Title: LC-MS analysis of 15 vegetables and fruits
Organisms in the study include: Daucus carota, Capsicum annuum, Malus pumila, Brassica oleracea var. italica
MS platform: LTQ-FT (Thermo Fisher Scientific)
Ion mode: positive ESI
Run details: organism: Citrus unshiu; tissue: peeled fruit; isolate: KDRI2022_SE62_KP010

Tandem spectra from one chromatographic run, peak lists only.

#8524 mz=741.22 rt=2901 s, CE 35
438.28 23
439.46 28
471.20 27
515.16 23
516.21 40
542.94 26
578.18 48
591.18 60
694.09 24
696.64 46
704.96 62
720.03 31
722.22 87
723.12 100

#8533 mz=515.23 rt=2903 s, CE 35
231.04 33
393.28 41
394.28 44
410.43 32
411.24 76
412.23 100
414.20 31
420.34 28
437.18 60
438.24 57
455.22 50
456.28 50
469.31 44
470.18 50

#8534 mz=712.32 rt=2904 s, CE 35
393.28 4
409.23 3
411.22 9
413.13 4
419.23 7
427.17 3
437.13 4
455.28 11
469.14 7
471.21 9
473.24 2
487.23 3
497.06 2
515.22 100

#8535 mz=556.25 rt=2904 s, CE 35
243.24 22
273.57 24
383.39 20
393.31 18
425.25 18
494.42 22
496.33 32
512.29 38
513.46 19
534.89 29
538.04 100
538.97 23
546.74 59
547.44 16

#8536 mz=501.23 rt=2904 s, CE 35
217.13 7
219.20 3
235.16 100
253.02 12
339.20 11
397.27 5
399.40 3
415.25 4
427.39 5
457.24 14
461.73 5
465.15 4
483.17 28
484.23 10

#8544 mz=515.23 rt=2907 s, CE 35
187.05 27
231.03 28
393.26 47
394.27 43
411.24 100
412.22 85
413.21 28
419.27 29
437.18 58
438.29 57
455.21 56
456.26 56
469.18 41
470.16 54

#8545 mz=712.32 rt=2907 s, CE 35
393.27 5
409.16 4
411.28 8
413.15 4
419.24 5
427.22 3
437.22 4
455.15 12
469.24 7
471.12 8
473.29 2
487.10 3
497.28 2
515.20 100

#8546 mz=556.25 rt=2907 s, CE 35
229.48 29
295.50 46
375.44 43
393.34 26
438.92 32
460.38 26
470.27 54
478.15 34
496.55 81
511.58 27
534.02 51
537.23 65
538.20 100
546.85 56

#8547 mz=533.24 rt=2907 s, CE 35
369.18 2
381.31 2
391.19 1
411.26 5
427.33 2
431.14 6
437.33 2
455.31 1
469.06 2
471.17 3
473.21 1
487.26 15
497.26 2
515.20 100

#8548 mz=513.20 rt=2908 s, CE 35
165.15 30
213.04 68
265.18 65
293.24 30
323.01 33
334.22 36
348.09 29
352.25 38
365.35 31
395.83 43
443.26 30
453.25 30
482.80 59
495.34 100

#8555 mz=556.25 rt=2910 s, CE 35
211.22 24
342.33 34
343.31 24
373.23 46
393.29 100
394.38 30
478.33 24
496.34 46
511.26 26
512.21 60
528.38 34
537.60 94
538.39 47
539.51 36

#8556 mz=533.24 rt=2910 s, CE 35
230.99 2
369.45 2
409.31 2
411.26 5
427.31 2
429.27 2
431.05 2
455.15 6
469.24 5
471.22 3
472.52 2
487.08 28
491.22 3
515.25 100

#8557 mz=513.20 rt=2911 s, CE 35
233.43 16
247.41 64
279.33 13
297.17 30
330.44 13
396.61 24
435.13 39
452.24 46
453.30 55
466.13 31
467.37 16
469.25 100
484.10 36
503.84 55

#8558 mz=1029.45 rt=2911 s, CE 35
586.55 40
596.23 21
614.33 68
615.40 26
706.68 30
773.62 41
878.44 59
935.61 34
937.24 34
941.63 58
946.82 52
970.53 25
1003.34 100
1011.10 32

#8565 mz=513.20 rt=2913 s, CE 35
187.12 13
200.95 21
207.13 12
213.30 85
247.11 100
265.42 12
351.32 23
421.40 34
470.56 25
477.21 19
494.71 26
498.27 32

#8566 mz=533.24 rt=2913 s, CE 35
367.05 2
409.26 2
411.15 5
427.12 2
431.28 2
437.42 1
455.16 3
468.98 2
469.59 2
471.22 4
473.19 3
486.59 1
487.20 19
515.28 100

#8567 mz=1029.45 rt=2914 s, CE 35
498.88 13
614.44 44
818.75 16
908.00 18
909.89 76
946.06 24
947.32 58
964.30 46
970.69 29
977.31 40
985.30 15
1002.66 29
1003.71 100
1008.00 23

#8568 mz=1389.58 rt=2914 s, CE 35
1013.39 100

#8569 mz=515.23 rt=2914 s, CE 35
232.09 19
369.20 17
377.24 16
393.27 28
394.29 17
395.34 49
411.27 47
412.43 34
413.28 100
415.29 26
421.32 32
439.35 71
457.30 79
471.10 89

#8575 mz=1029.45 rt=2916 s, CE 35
368.22 25
614.30 96
704.17 16
817.35 19
818.86 14
908.67 100
910.28 76
935.27 30
946.62 27
947.26 15
970.31 19
986.55 32
999.49 71
1003.10 30

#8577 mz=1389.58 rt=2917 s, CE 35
1276.91 18
1297.34 100

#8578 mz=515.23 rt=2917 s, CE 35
393.26 27
394.27 23
395.31 38
411.22 27
412.24 41
413.25 100
415.15 25
421.23 29
438.27 20
439.29 56
456.30 22
457.23 53
470.43 23
471.22 65

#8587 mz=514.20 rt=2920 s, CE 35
232.91 14
352.42 53
353.66 72
357.51 58
454.59 16
463.02 100
506.68 17

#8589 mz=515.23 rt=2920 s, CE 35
369.21 18
371.32 23
379.35 19
393.32 28
395.28 59
411.34 31
412.41 25
413.26 100
415.05 32
421.33 27
439.31 48
457.25 56
471.12 67
473.29 20

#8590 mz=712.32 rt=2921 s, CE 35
393.22 5
409.24 2
411.17 6
413.11 3
419.13 5
437.07 4
455.18 11
469.13 5
471.07 10
473.17 3
487.22 4
515.18 100
516.30 3
533.06 3

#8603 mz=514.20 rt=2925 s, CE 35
266.13 37
351.31 22
353.37 100
358.35 16
389.72 28
397.12 15
427.21 14
444.59 12
456.27 26
472.39 11
485.18 16
496.37 15
497.87 20
506.82 66

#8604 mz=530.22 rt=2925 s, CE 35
204.99 70
281.26 35
304.24 78
309.42 32
325.91 80
336.02 20
367.29 50
368.42 100
470.14 17
471.41 25
473.41 23
484.20 20
499.63 19
512.24 32

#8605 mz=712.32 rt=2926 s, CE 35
389.25 5
393.38 4
409.33 4
411.22 5
419.10 5
437.15 3
455.18 10
469.26 5
471.23 9
473.10 3
487.15 3
497.13 4
515.18 100
516.23 17

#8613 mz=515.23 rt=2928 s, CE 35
231.16 14
370.33 18
376.26 14
392.27 21
394.30 51
410.06 21
411.18 18
412.25 100
414.25 24
420.38 23
438.21 58
456.13 73
470.15 60
472.22 17

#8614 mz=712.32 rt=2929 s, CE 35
393.29 6
405.21 14
406.17 5
409.17 4
411.19 9
413.08 4
419.11 6
426.97 2
437.23 4
455.11 13
469.16 7
471.19 9
487.10 4
515.21 100

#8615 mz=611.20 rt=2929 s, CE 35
303.12 71
345.18 27
369.31 18
413.10 8
431.10 27
447.08 66
448.55 15
449.23 99
465.08 100
489.27 13
490.72 8
557.08 27
575.08 63
592.88 74

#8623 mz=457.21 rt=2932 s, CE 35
149.07 3
151.04 13
165.05 11
191.13 4
193.13 5
209.08 100
395.15 2
403.24 1
421.15 4
439.02 9

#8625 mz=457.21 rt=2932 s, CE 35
149.13 5
150.17 4
151.12 10
152.07 10
165.05 7
166.10 10
192.18 5
193.11 4
194.02 4
209.08 81
210.10 100
414.22 4
422.15 7
440.02 15

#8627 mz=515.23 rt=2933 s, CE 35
352.17 16
370.25 18
392.29 27
394.39 59
410.31 20
411.46 29
412.28 100
414.20 20
420.32 26
438.19 55
456.23 47
470.21 64
472.28 14
498.19 15

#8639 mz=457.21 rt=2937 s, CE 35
148.93 4
151.03 13
152.07 10
164.98 10
166.00 11
190.91 2
192.07 3
193.14 5
194.22 3
209.06 77
210.18 100
396.00 3
422.22 7
439.92 10

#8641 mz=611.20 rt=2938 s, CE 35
303.13 84
345.06 16
413.10 25
431.06 19
447.07 63
449.06 93
464.99 99
489.21 22
494.46 33
557.17 36
567.43 27
575.11 78
592.31 44
593.13 100

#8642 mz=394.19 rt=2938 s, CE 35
130.01 3
148.04 2
163.00 1
187.05 2
201.16 4
229.18 9
240.14 2
247.07 28
264.81 2
376.14 100

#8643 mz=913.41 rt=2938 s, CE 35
369.23 33
448.31 21
679.20 33
702.84 26
730.21 24
733.13 76
759.32 24
775.06 25
835.16 30
846.45 43
868.98 37
885.18 23
895.43 100
900.39 35

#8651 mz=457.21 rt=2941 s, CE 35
148.99 4
150.10 3
151.00 14
151.94 10
165.01 12
166.08 8
191.07 2
192.12 4
193.22 5
194.04 5
209.09 99
210.08 100
422.14 6
440.20 6

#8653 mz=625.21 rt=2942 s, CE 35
317.14 45
319.17 7
326.24 8
359.18 5
427.02 5
445.13 9
461.20 17
463.06 33
479.07 100
503.04 4
510.31 21
589.12 14
606.44 4
607.19 12

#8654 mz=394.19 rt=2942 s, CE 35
130.00 4
148.05 2
187.03 2
201.07 5
219.16 1
229.01 11
240.13 4
247.09 25
348.28 1
376.21 100
377.44 1
384.60 1

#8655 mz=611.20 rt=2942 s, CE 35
303.07 58
345.19 9
413.07 18
431.14 11
447.06 46
449.10 100
465.10 49
489.19 15
494.38 12
557.13 17
567.50 9
574.67 12
575.27 27
592.88 63

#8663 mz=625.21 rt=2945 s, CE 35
317.20 56
319.13 5
326.18 10
359.17 9
427.16 6
445.13 13
461.16 14
463.13 32
479.16 100
510.25 14
571.19 7
589.08 13
606.34 6
607.15 17

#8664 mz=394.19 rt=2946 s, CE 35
129.95 3
148.02 1
162.92 2
187.11 2
201.14 3
219.10 2
229.15 11
240.22 3
247.05 24
264.94 1
348.04 1
376.12 100
385.43 3
386.10 1

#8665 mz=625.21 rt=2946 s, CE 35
317.21 42
318.15 33
326.24 19
462.11 18
464.14 24
479.17 29
480.09 100
510.27 27
511.24 36
581.48 11
582.26 12
584.61 11
607.17 10
608.12 22

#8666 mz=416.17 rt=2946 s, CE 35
151.97 6
170.03 5
251.16 2
262.08 5
268.14 28
269.19 6
286.10 3
287.17 90
310.21 3
354.27 7
360.25 3
372.19 4
380.24 3
398.16 100

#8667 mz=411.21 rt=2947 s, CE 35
248.96 13
261.07 8
317.27 7
323.19 10
348.28 10
351.20 7
365.59 14
370.39 8
375.33 9
383.30 7
393.16 100
394.10 11
401.69 6
402.39 6

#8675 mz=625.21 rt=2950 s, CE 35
317.21 57
319.21 5
359.33 4
383.24 7
427.25 9
445.08 6
460.57 3
461.21 13
463.02 22
479.10 100
510.35 7
581.05 4
589.31 9
607.06 9

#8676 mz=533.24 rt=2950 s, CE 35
341.37 6
369.26 31
393.29 6
409.18 8
411.25 22
413.20 6
427.27 9
429.23 7
437.24 5
455.17 19
473.31 11
486.49 7
487.12 61
515.20 100

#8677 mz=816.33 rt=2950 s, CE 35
375.35 22
427.01 26
487.24 47
508.49 33
515.28 100
533.11 95
563.35 19
653.40 29
685.39 62
699.16 30
709.66 23
762.87 40
767.03 20
798.26 22

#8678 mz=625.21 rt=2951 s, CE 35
317.28 22
318.17 61
326.17 15
414.97 17
446.16 11
464.14 18
479.09 61
480.02 100
486.93 11
510.29 24
511.13 24
512.49 23
590.06 23
607.89 41

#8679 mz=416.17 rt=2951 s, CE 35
152.01 7
169.98 4
262.08 7
268.18 26
269.08 8
287.13 90
310.21 2
354.31 5
360.08 4
371.18 2
372.19 3
397.35 7
398.24 100
399.28 3

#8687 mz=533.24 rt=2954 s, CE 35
367.29 5
369.29 30
393.30 7
409.19 6
411.17 28
427.02 14
429.21 5
437.34 5
455.27 19
469.23 7
473.19 13
486.62 9
487.22 62
515.30 100

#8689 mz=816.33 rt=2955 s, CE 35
393.17 10
419.03 11
455.19 18
473.49 9
487.33 15
515.23 56
533.19 100
557.26 14
653.62 23
727.09 17
762.47 32
763.18 17
780.92 32
800.06 12

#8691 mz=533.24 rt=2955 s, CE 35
369.28 8
370.29 36
394.33 9
410.33 8
411.58 9
412.23 26
427.33 9
438.32 10
456.15 27
474.23 10
487.50 25
488.16 62
515.76 41
516.36 100

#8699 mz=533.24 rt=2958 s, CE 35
341.27 7
369.17 27
393.25 7
409.30 6
411.26 30
413.29 5
427.05 15
429.22 7
437.17 13
455.21 23
469.14 5
473.26 9
487.05 71
515.26 100

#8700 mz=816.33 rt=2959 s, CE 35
361.18 13
437.46 17
455.02 16
515.22 75
533.26 100
567.50 17
585.95 12
589.17 15
649.22 15
667.37 14
715.02 12
727.12 14
762.86 22
797.92 17

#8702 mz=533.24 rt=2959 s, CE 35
369.15 8
370.35 18
394.20 7
410.23 6
412.29 29
414.03 6
428.00 13
430.22 6
438.40 6
456.20 17
474.17 7
487.35 10
488.12 53
516.21 100

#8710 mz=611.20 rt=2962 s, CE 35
303.11 53
345.12 23
369.25 10
413.25 18
431.00 35
447.08 42
449.00 81
464.96 100
488.93 14
557.01 15
575.15 39
592.54 20
593.32 51
602.01 10

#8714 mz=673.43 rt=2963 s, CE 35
217.07 3
245.01 5
344.10 7
443.26 2
457.25 4
461.23 100
528.48 3
556.32 54
629.55 1
655.33 8

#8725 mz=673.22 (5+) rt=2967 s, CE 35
217.15 1
245.06 7
344.18 7
429.34 2
457.19 6
461.23 100
528.31 3
556.27 56
556.87 2
655.27 9

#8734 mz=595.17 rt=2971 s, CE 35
195.02 5
289.07 100
313.16 3
331.09 23
355.23 7
379.15 2
397.17 11
415.16 6
433.06 6
449.06 1
457.18 5
541.11 10
559.03 36
577.08 41

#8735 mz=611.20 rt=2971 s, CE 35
303.08 68
344.88 22
413.21 11
429.07 11
430.92 30
447.18 50
449.02 100
465.00 80
490.76 11
557.19 23
567.37 27
575.18 81
592.58 19
593.27 32

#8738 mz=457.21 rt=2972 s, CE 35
133.24 14
174.96 31
193.12 44
210.98 100
297.29 37
385.42 18
415.25 57
423.20 44
425.29 14
440.32 19
441.11 93
442.48 13
447.22 13
450.81 24

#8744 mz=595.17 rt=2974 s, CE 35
194.99 5
289.12 100
313.16 3
331.11 19
355.18 5
397.08 9
415.26 4
433.04 6
449.06 2
457.13 6
541.10 10
559.08 36
576.57 3
577.23 31

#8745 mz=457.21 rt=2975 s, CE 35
135.02 12
175.30 20
193.06 26
197.08 10
211.05 100
295.92 8
297.06 9
299.10 7
359.27 18
413.38 8
415.28 14
423.26 24
441.17 84
450.24 25

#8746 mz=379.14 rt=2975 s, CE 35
185.03 41
215.99 6
217.07 100
258.38 2
284.47 2
303.15 2
308.15 49
315.14 2
338.11 9
348.15 29
349.20 11
360.44 2
361.19 15
364.22 5

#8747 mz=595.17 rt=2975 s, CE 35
194.97 6
289.12 68
290.14 100
313.14 5
331.06 10
332.06 19
398.24 11
416.02 7
433.56 6
450.17 5
458.35 7
542.12 11
560.17 60
578.03 51

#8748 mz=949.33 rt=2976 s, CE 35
453.18 39
518.33 19
630.54 23
659.41 24
739.55 34
783.97 25
785.32 26
855.24 100
863.40 44
869.82 13
892.26 75
910.96 14
914.46 15
930.53 14

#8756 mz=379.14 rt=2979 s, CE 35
184.92 39
217.00 100
288.21 2
290.12 3
308.15 42
332.93 6
338.08 5
343.43 2
348.16 24
349.26 14
360.30 6
361.09 13
362.02 4
364.22 3

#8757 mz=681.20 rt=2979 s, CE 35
345.19 3
360.12 1
375.18 100

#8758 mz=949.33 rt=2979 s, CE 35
469.14 28
481.46 44
542.40 19
641.25 34
669.51 71
678.30 20
716.50 36
742.01 32
770.71 25
803.19 25
819.46 100
827.55 21
917.42 69
949.33 21

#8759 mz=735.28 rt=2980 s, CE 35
379.22 100
416.18 4
510.20 2
541.71 2
555.32 2
573.41 9
609.48 2
661.38 2
689.37 2
690.41 4
691.25 6
704.57 3
716.35 7
717.35 4

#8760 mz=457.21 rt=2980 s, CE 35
174.06 8
191.14 30
192.12 33
209.24 63
210.18 100
368.14 8
383.34 9
396.22 8
412.27 8
414.18 13
418.80 17
422.14 21
440.14 57
441.21 7

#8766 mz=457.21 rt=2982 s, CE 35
149.05 7
151.97 7
191.07 26
192.13 32
209.09 53
210.08 100
296.08 7
395.97 10
412.27 11
418.58 9
422.24 31
440.01 76
440.63 6
442.97 7

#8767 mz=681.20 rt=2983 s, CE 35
345.11 2
360.18 2
375.16 100

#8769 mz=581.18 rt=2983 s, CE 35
273.08 2
419.15 100
545.22 2
563.36 1

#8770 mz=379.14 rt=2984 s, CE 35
184.98 42
216.12 7
217.00 100
289.82 3
306.20 2
308.08 35
333.00 3
338.04 10
342.74 4
348.11 27
349.22 13
360.25 10
361.24 16
369.84 2

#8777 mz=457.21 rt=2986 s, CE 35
151.10 5
174.15 8
191.08 31
192.17 46
209.01 57
210.11 100
295.29 6
396.12 8
404.35 5
412.37 5
422.18 31
439.46 14
440.22 48
448.84 6

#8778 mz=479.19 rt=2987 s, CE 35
231.15 2
245.15 1
271.03 2
289.12 4
375.29 2
393.30 7
417.38 1
435.25 100

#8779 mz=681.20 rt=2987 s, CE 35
345.09 2
360.12 1
375.16 100

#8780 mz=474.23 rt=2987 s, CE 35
225.02 43
311.19 43
334.61 74
393.72 20
410.25 36
412.26 19
412.96 20
426.61 39
428.36 35
430.22 18
448.54 49
456.30 100
457.32 20
465.27 29

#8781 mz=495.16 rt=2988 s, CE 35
333.08 6
350.30 2
351.14 8
379.35 6
396.34 7
397.31 21
398.38 3
409.16 8
447.27 2
451.26 100
458.36 2
465.35 4
476.30 14
477.31 10

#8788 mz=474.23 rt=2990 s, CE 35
174.87 10
312.38 11
313.28 11
334.43 11
335.48 12
343.29 10
345.19 15
377.58 10
389.44 9
392.25 11
400.31 15
428.34 10
456.22 100
459.86 18

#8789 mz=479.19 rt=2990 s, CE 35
231.08 4
245.18 2
271.07 3
289.03 7
375.30 1
393.31 8
417.34 2
435.32 100

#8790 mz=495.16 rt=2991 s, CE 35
247.23 2
305.03 2
333.06 5
351.20 8
352.20 2
378.18 2
379.25 7
396.26 3
397.42 9
409.35 6
433.24 3
451.20 100
476.32 7
477.34 4

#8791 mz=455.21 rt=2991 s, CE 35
160.94 33
207.03 25
225.18 21
235.30 20
279.23 21
341.22 24
347.27 26
369.30 32
391.33 19
393.31 50
409.20 100
411.34 100
419.38 22
437.12 98

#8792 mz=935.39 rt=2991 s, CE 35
261.99 15
358.30 15
393.15 42
435.20 15
493.36 12
529.49 14
659.63 15
672.14 10
677.31 100
731.05 22
741.40 14
818.80 22
891.33 36
910.49 15

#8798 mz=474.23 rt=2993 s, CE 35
224.90 19
261.19 24
334.05 25
335.20 26
370.32 18
395.13 28
410.42 18
428.26 84
430.10 26
432.96 52
442.34 23
456.31 100
459.44 30
465.46 84

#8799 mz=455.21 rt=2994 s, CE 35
161.12 15
187.02 17
243.17 12
289.20 17
293.32 14
331.19 15
333.25 25
349.08 14
365.47 14
393.30 43
409.26 100
411.18 46
419.32 16
437.31 41

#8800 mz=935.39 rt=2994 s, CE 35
310.33 11
435.20 100
477.18 16
493.36 17
677.60 29
704.66 13
705.37 14
708.30 18
709.27 9
747.18 11
769.02 25
773.64 24
785.42 12
793.58 16
